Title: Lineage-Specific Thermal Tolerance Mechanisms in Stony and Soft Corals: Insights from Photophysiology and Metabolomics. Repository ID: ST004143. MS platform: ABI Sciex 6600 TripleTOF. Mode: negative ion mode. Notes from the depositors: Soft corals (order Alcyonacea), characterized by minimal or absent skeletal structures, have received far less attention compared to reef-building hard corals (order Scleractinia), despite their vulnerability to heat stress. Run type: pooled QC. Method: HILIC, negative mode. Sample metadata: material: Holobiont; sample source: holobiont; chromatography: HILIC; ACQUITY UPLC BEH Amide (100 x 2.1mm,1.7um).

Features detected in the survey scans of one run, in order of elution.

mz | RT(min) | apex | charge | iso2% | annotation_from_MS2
116.928 | 0.02 | 6.3e4 | - | - |
248.973 | 0.34 | 1.3e6 | - | - |
254.107 | 0.36 | 8.9e4 | 2 | - |
413.890 | 0.36 | 4.9e4 | - | - |
414.888 | 0.36 | 4.5e4 | - | - |
666.056 | 0.37 | 8.3e5 | 1 | 15 |
337.043 | 0.37 | 1.0e5 | 2 | - |
336.044 | 0.37 | 8.0e4 | - | - |
338.042 | 0.37 | 6.0e4 | - | - |
664.063 | 0.37 | 4.9e4 | 1 | - |
235.072 | 0.38 | 4.6e6 | 1 | - |
216.033 | 0.38 | 3.8e6 | 1 | 9 | C8H10NO4S-
148.952 | 0.38 | 5.2e5 | - | - |
293.076 | 0.38 | 4.1e5 | 1 | - | C13H13N2O6-
169.007 | 0.38 | 3.6e5 | 1 | - |
143.004 | 0.38 | 3.6e5 | 1 | 8 |
202.017 | 0.38 | 3.1e5 | 1 | - |
221.055 | 0.38 | 2.8e5 | 1 | - | C10H9N2O4-
137.035 | 0.38 | 2.8e5 | 1 | - | C6H5N2O2-
212.055 | 0.38 | 2.2e5 | - | - | C9H10NO5-
583.163 | 0.38 | 1.1e5 | 1 | - |
320.074 | 0.38 | 9.2e4 | 1 | - |
445.121 | 0.38 | 8.9e4 | 1 | - |
376.112 | 0.38 | 8.0e4 | - | - |
1018.549 | 0.38 | 7.9e4 | 1 | 45 |
486.149 | 0.38 | 7.3e4 | 1 | - |
269.076 | 0.38 | 6.5e4 | - | - |
95.978 | 0.38 | 6.4e4 | - | - |
407.115 | 0.38 | 5.9e4 | - | - |
383.090 | 0.38 | 5.3e4 | 1 | - |
370.110 | 0.38 | 5.1e4 | - | - |
547.400 | 0.39 | 2.1e6 | 1 | 11 |
519.368 | 0.39 | 1.1e6 | 1 | 10 |
591.425 | 0.39 | 1.1e6 | 1 | - |
237.086 | 0.39 | 9.6e5 | 1 | 2 |
563.394 | 0.39 | 8.1e5 | 1 | - |
391.112 | 0.39 | 7.2e5 | 1 | - |
575.429 | 0.39 | 5.3e5 | 1 | 14 |
635.451 | 0.39 | 4.0e5 | 1 | - |
545.383 | 0.39 | 2.5e5 | 1 | - |
